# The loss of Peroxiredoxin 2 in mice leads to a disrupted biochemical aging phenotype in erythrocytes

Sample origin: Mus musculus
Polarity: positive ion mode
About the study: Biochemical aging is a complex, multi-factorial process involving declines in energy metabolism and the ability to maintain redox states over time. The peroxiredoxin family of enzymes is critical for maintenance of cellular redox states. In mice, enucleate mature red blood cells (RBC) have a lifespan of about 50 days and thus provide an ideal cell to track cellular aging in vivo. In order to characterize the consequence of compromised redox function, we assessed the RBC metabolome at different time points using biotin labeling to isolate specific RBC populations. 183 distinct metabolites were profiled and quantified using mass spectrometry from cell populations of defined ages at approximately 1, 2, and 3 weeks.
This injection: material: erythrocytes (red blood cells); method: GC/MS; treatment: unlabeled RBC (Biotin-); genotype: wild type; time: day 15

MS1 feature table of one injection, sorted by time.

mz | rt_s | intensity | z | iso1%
145.1 | 561 | 2.0e5 | - | -
105.0 | 561 | 1.9e5 | - | -
205.3 | 561 | 1.7e5 | - | -
55.1 | 561 | 1.5e5 | - | -
91.1 | 561 | 1.2e5 | - | -
189.3 | 561 | 1.1e5 | - | -
273.1 | 561 | 1.1e5 | - | -
129.1 | 561 | 1.1e5 | - | -
115.1 | 561 | 1.0e5 | - | -
128.3 | 561 | 1.0e5 | - | -
133.0 | 561 | 9.3e4 | - | -
177.1 | 561 | 8.7e4 | - | -
179.2 | 561 | 8.3e4 | - | -
193.0 | 561 | 7.8e4 | - | -
190.2 | 561 | 6.9e4 | - | -
274.2 | 561 | 6.7e4 | - | -
130.2 | 561 | 6.6e4 | - | -
144.5 | 561 | 6.2e4 | - | -
65.3 | 561 | 6.0e4 | - | -
72.0 | 561 | 1.8e5 | - | -
96.0 | 561 | 7.7e4 | - | -
219.9 | 561 | 6.7e4 | - | -
204.5 | 561 | 6.7e4 | - | -
148.2 | 562 | 6.7e4 | - | -
148.0 | 563 | 9.3e4 | - | -
146.0 | 563 | 6.7e4 | - | -
96.0 | 564 | 6.5e4 | - | -
191.1 | 565 | 1.0e5 | - | -
74.1 | 565 | 9.4e4 | - | -
155.4 | 565 | 9.0e4 | - | -
102.1 | 565 | 6.8e4 | - | -
128.2 | 565 | 5.9e4 | - | -
84.2 | 565 | 2.8e5 | 1 | 12
156.2 | 565 | 1.8e5 | - | -
96.2 | 565 | 8.9e4 | - | -
149.0 | 565 | 7.0e4 | - | -
100.2 | 565 | 6.1e4 | - | -
118.7 | 566 | 6.0e4 | - | -
206.1 | 566 | 6.5e4 | - | -
193.1 | 566 | 7.1e4 | - | -
72.6 | 567 | 2.2e5 | - | -
260.2 | 568 | 2.0e5 | 1 | 27
128.1 | 568 | 1.1e5 | - | -
74.1 | 568 | 8.4e4 | - | -
132.2 | 568 | 7.6e4 | - | -
115.1 | 568 | 6.9e4 | - | -
131.2 | 568 | 6.0e4 | - | -
55.1 | 568 | 6.7e4 | - | -
149.1 | 568 | 6.4e4 | - | -
96.1 | 569 | 7.7e4 | - | -
299.2 | 570 | 6.0e4 | - | -
130.5 | 571 | 6.7e4 | - | -
208.9 | 572 | 8.7e4 | - | -
69.0 | 573 | 6.7e4 | - | -
157.3 | 573 | 7.0e4 | - | -
221.2 | 573 | 6.9e4 | - | -
133.0 | 573 | 2.3e5 | 1 | 12
218.2 | 573 | 2.0e5 | 1 | 24
113.1 | 573 | 1.6e5 | - | -
345.3 | 573 | 1.6e5 | - | -
344.2 | 573 | 1.5e5 | - | -
304.3 | 573 | 1.4e5 | 1 | 25
189.1 | 573 | 1.3e5 | - | -
212.3 | 573 | 1.2e5 | - | -
154.3 | 573 | 1.1e5 | - | -
112.1 | 573 | 1.1e5 | - | -
115.2 | 573 | 7.7e4 | - | -
187.3 | 573 | 6.6e4 | - | -
300.3 | 573 | 6.3e4 | - | -
302.3 | 573 | 6.0e4 | - | -
72.0 | 574 | 2.6e5 | - | -
139.1 | 574 | 2.6e5 | - | -
200.1 | 574 | 2.0e5 | - | -
100.1 | 574 | 2.0e5 | - | -
132.1 | 574 | 1.9e5 | - | -
129.1 | 574 | 1.9e5 | - | -
217.2 | 574 | 1.6e5 | - | -
59.1 | 574 | 1.5e5 | - | -
214.1 | 574 | 1.3e5 | - | -
130.0 | 574 | 1.3e5 | - | -
114.1 | 574 | 1.2e5 | - | -
329.1 | 574 | 1.2e5 | 1 | 27
225.1 | 574 | 1.2e5 | - | -
191.1 | 574 | 1.1e5 | - | -
230.2 | 574 | 1.0e5 | - | -
117.0 | 574 | 1.0e5 | - | -
215.2 | 574 | 1.0e5 | - | -
144.0 | 574 | 9.8e4 | - | -
315.8 | 574 | 9.4e4 | - | -
71.2 | 574 | 9.4e4 | - | -
58.2 | 574 | 8.2e4 | - | -
150.1 | 574 | 7.9e4 | - | -
190.2 | 574 | 7.2e4 | - | -
419.2 | 574 | 7.1e4 | 1 | 33
101.1 | 574 | 6.4e4 | - | -
54.2 | 574 | 5.9e4 | - | -
172.4 | 574 | 5.9e4 | - | -
158.2 | 574 | 5.8e4 | - | -
146.1 | 574 | 2.3e5 | - | -
301.3 | 574 | 1.5e5 | - | -
206.2 | 574 | 8.1e4 | - | -
144.3 | 574 | 6.0e4 | - | -
114.9 | 574 | 5.8e4 | - | -
96.2 | 575 | 7.4e4 | - | -
191.0 | 577 | 6.3e4 | - | -
193.1 | 579 | 8.0e4 | 1 | 19
96.1 | 583 | 1.4e5 | - | -
135.1 | 583 | 1.1e5 | - | -
149.1 | 583 | 7.5e4 | - | -
124.1 | 583 | 7.0e4 | - | -
121.0 | 583 | 6.0e4 | - | -
258.2 | 583 | 5.9e4 | - | -
187.2 | 583 | 2.7e5 | - | -
144.6 | 583 | 2.7e5 | - | -
171.1 | 583 | 2.3e5 | - | -
159.1 | 583 | 2.3e5 | - | -
54.1 | 583 | 2.2e5 | - | -
268.2 | 583 | 2.2e5 | - | -
89.1 | 583 | 1.8e5 | - | -
93.1 | 583 | 1.8e5 | - | -
111.1 | 583 | 1.6e5 | - | -
241.2 | 583 | 1.2e5 | - | -
86.2 | 583 | 1.2e5 | - | -
267.1 | 583 | 1.1e5 | - | -
257.2 | 583 | 1.0e5 | - | -
91.2 | 583 | 1.0e5 | - | -
78.1 | 583 | 1.0e5 | - | -
157.1 | 583 | 9.0e4 | - | -
127.0 | 583 | 8.3e4 | - | -
188.2 | 583 | 8.2e4 | - | -
142.3 | 583 | 7.3e4 | - | -
110.2 | 583 | 7.1e4 | - | -
158.3 | 583 | 6.8e4 | - | -
265.5 | 583 | 6.4e4 | - | -
66.1 | 583 | 6.3e4 | - | -
70.2 | 583 | 2.6e5 | - | -
99.0 | 583 | 2.4e5 | - | -
68.2 | 583 | 2.2e5 | - | -
105.0 | 583 | 2.1e5 | - | -
79.1 | 583 | 2.0e5 | - | -
60.1 | 583 | 1.9e5 | - | -
94.5 | 583 | 1.8e5 | - | -
85.1 | 583 | 1.7e5 | - | -
53.0 | 583 | 1.7e5 | - | -
267.9 | 583 | 1.6e5 | - | -
82.2 | 583 | 1.4e5 | - | -
109.0 | 583 | 1.4e5 | - | -
112.2 | 583 | 1.3e5 | - | -
186.2 | 583 | 1.2e5 | - | -
88.1 | 583 | 8.9e4 | - | -
242.3 | 583 | 8.9e4 | - | -
265.8 | 583 | 8.8e4 | - | -
199.2 | 583 | 8.7e4 | - | -
153.2 | 583 | 7.3e4 | - | -
157.0 | 583 | 7.2e4 | - | -
62.1 | 583 | 6.6e4 | - | -
215.1 | 583 | 6.4e4 | - | -
154.2 | 583 | 6.1e4 | - | -
100.2 | 583 | 6.0e4 | - | -
114.5 | 583 | 1.1e5 | - | -
87.0 | 583 | 9.8e4 | - | -
148.2 | 584 | 1.9e5 | - | -
328.1 | 584 | 1.2e5 | - | -
315.7 | 584 | 1.0e5 | - | -
281.1 | 584 | 9.6e4 | - | -
219.2 | 584 | 6.6e4 | - | -
283.3 | 584 | 5.9e4 | - | -
315.1 | 584 | 2.8e5 | 1 | 33
103.1 | 584 | 2.4e5 | 1 | 15
101.1 | 584 | 1.9e5 | - | -
387.3 | 584 | 1.7e5 | 1 | 34
297.8 | 584 | 1.5e5 | - | -
370.2 | 584 | 1.4e5 | 1 | 17
314.1 | 584 | 1.2e5 | - | -
256.3 | 584 | 1.2e5 | - | -
445.1 | 584 | 1.2e5 | - | -
285.1 | 584 | 1.0e5 | - | -
225.3 | 584 | 9.8e4 | - | -
218.2 | 584 | 9.7e4 | - | -
355.7 | 584 | 9.6e4 | - | -
217.3 | 584 | 7.6e4 | - | -
313.1 | 584 | 7.2e4 | - | -
373.3 | 584 | 6.6e4 | - | -
389.2 | 584 | 6.0e4 | - | -
205.4 | 584 | 5.8e4 | - | -
211.1 | 585 | 1.6e5 | 1 | 23
224.9 | 585 | 1.1e5 | - | -
341.2 | 585 | 1.0e5 | - | -
149.1 | 585 | 7.7e4 | - | -
193.1 | 585 | 6.8e4 | - | -
128.7 | 585 | 1.1e5 | - | -
96.1 | 586 | 9.6e4 | - | -
191.0 | 586 | 1.2e5 | - | -
299.4 | 587 | 7.4e4 | - | -
281.1 | 588 | 1.2e5 | - | -
221.0 | 588 | 1.1e5 | - | -
72.0 | 589 | 8.4e4 | - | -
132.9 | 589 | 8.6e4 | - | -
331.1 | 590 | 2.6e5 | 1 | 22
254.1 | 590 | 1.8e5 | - | -
